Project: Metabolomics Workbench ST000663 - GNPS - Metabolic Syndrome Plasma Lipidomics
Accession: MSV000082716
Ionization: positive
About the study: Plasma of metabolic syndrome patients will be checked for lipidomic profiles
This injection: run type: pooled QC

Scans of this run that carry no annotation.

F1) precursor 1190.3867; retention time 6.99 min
1190.3800 999
808.5790 628
786.5992 613
749.5035 91
787.6151 42
809.6203 34
799.6201 34
811.5872 26
782.5533 25
506.3516 20
1129.8322 20
810.5964 17
808.6528 17
793.6012 17

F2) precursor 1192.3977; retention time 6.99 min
786.6026 999
808.5790 885
787.6084 537
809.5801 534
811.6152 374
810.5681 352
1171.3986 193
184.0722 168
810.6237 96
749.4996 62

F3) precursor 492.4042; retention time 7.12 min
102.1285 999
492.4047 356
475.2945 329
363.1729 193
419.2368 152
251.0449 78
307.1122 73
60.0826 20
397.0799 15
88.1146 12

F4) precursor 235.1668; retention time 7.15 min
235.1706 999
179.1070 332
57.0718 120
175.0083 53
166.9554 51
85.0678 28
57.0781 15
98.9796 10

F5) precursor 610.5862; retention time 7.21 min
610.5859 999
59.0626 177
355.0684 77
534.5148 29
400.9977 26
574.5126 26
415.0395 21
575.4813 16
264.2703 15
285.0119 14
221.0818 12
281.0548 11
575.5101 10
490.2441 9

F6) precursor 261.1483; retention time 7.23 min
98.9758 999
219.0550 231
159.0317 197
99.9816 195
201.0600 166
141.0354 93
159.9972 74
118.0009 42

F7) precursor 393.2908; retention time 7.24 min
150.0267 999
149.0237 958
393.2890 565
151.0273 564
281.1689 185
167.0347 127
168.0372 119
169.0382 96
71.0884 57
280.1736 41
114.1315 39
121.0397 27
272.9391 20

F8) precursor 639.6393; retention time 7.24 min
639.6323 999
88.1132 548
639.6478 272
534.5247 230
552.5259 195
264.2722 161
534.5106 115
579.2464 40

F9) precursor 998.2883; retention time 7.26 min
998.2858 999
371.1016 258
355.0706 251
429.0883 195
445.1196 173
963.2470 146
503.1074 105
341.0183 70
281.0511 64
519.1381 30
266.9996 22
359.0291 20
415.0389 17
299.0620 17

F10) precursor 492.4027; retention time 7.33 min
102.1275 999
475.2958 320
363.1697 246
307.1044 199
419.2328 161
251.0434 110
419.2503 51
100.1116 19
325.2108 17
325.2256 11

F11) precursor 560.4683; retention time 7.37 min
560.4692 999
441.3224 77
133.0868 42
441.3001 38

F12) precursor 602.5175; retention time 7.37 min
602.5099 999
88.1125 877
88.0775 25

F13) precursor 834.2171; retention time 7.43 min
834.2219 999
371.1006 263
355.0668 212
445.1219 110
429.0870 95
650.5893 60
281.0486 52
429.1026 43
341.0181 35
774.5744 22
774.5858 22
811.5724 18
223.0596 16
266.9978 16

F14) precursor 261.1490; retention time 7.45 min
98.9754 999
99.9809 659
158.9953 638
140.0015 438
159.9991 371
201.0246 332
159.0310 305
160.0395 269
141.0065 257
200.0267 155
117.9924 119
244.1306 103
56.9678 83
226.1508 66

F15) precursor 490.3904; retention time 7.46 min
100.1129 999
490.3961 919
371.2469 234
83.0843 129
385.1085 106
473.1476 103
321.0055 97
448.1494 86
410.3489 82
391.2913 80
335.1138 74
149.0173 58
149.0270 49
391.2662 27

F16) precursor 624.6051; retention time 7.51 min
624.6026 999
59.0629 112
607.3894 75
548.5362 36
369.1172 29
88.1165 23
59.0712 21
564.2138 18
563.2789 18
221.0885 17
264.2709 16
391.2848 15
520.3557 13
234.2011 12

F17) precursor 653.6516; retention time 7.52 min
653.6486 999
88.1131 363
556.4503 272
548.5386 260
413.2603 150
636.3904 125
537.3899 95
566.5494 78
622.4012 62
593.3107 60
489.1621 55
263.0787 40
539.3809 38
539.4268 38

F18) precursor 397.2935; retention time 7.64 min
173.0401 999
285.1688 916
303.1785 903
149.0225 647
337.0987 553
150.0287 546
216.9463 533
256.9646 502
155.0337 360
274.9715 300
380.2083 282
351.2271 271
262.1591 176
245.2236 170

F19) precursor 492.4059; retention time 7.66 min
102.1284 999
492.4025 479
475.2938 310
363.1717 206
307.1070 67
251.0423 62
419.2462 52
372.0349 30
363.1932 22
60.0822 14
269.1572 13
100.1158 12
88.1158 11

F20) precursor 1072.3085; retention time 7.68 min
1072.3054 999
355.0702 245
371.1010 238
429.0883 177
445.1197 169
1037.2678 158
503.1064 78
341.0178 59
281.0515 54
519.1396 32
577.1241 22
266.9983 18
297.0822 17
299.0609 14

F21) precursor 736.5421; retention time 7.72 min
736.5339 999
719.5840 284
184.0807 134
74.0968 48

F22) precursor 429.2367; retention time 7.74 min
429.2392 999
369.1968 94
264.8999 53
282.9594 41
281.0161 41
383.3238 32
89.1154 27
383.3376 16
88.1084 15
88.1163 15
165.0903 10

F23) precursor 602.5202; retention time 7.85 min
602.5177 999
88.1131 622
385.3184 116
384.3243 101
440.3678 88
483.3654 63
441.3066 45
383.3127 28
356.2859 27
195.1246 26
439.3875 22
414.2767 22
88.0775 13
414.2566 7

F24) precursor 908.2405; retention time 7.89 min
908.2325 999
371.0999 268
355.0695 233
429.0875 175
445.1205 151
281.0501 82
341.0124 65
223.0619 38
297.0816 23
299.0643 21
267.0032 21
359.0383 20
285.0101 19
341.0337 16

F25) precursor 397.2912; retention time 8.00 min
173.0443 999
155.0297 976
256.9676 974
149.0241 752
276.9358 639
150.0224 509
285.1652 486
380.2216 374
216.9395 353
274.9645 345
294.9690 329
190.9199 265
274.9804 265
250.0783 253

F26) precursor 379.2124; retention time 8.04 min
214.9533 999
274.9730 341
149.0218 293
276.9647 286
318.9699 245
257.0031 165
232.9659 157
101.0596 155
294.2379 118
257.0107 110
98.9745 68
257.0285 55
196.9364 48

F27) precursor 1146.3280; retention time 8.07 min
1146.3220 999
355.0695 164
371.1008 158
1111.2833 149
429.0876 135
445.1195 121
503.1069 53
341.0178 37
281.0501 33
519.1377 27
577.1241 13
221.0834 11
266.9987 11
1095.2540 10

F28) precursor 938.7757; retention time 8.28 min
391.2824 999
548.5042 592
475.4131 440
938.7747 340
419.3513 196
149.0235 154
531.4860 108
167.0320 102
279.1556 84
167.0669 54
261.1458 50
531.4167 47
876.5867 40
149.0600 40

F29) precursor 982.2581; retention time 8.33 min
982.2543 999
371.1020 206
355.0691 199
445.1188 154
429.0880 97
341.0175 61
281.0510 41
503.1046 26
519.1329 25
415.0341 18
267.0005 18
223.0643 17
297.0913 12
297.0778 11

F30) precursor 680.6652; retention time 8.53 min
663.4507 999
680.6649 503
607.3892 306
551.3279 240
495.2686 163
439.2063 63
59.0630 50
662.6531 14
600.4648 13
383.1472 13
661.3591 11
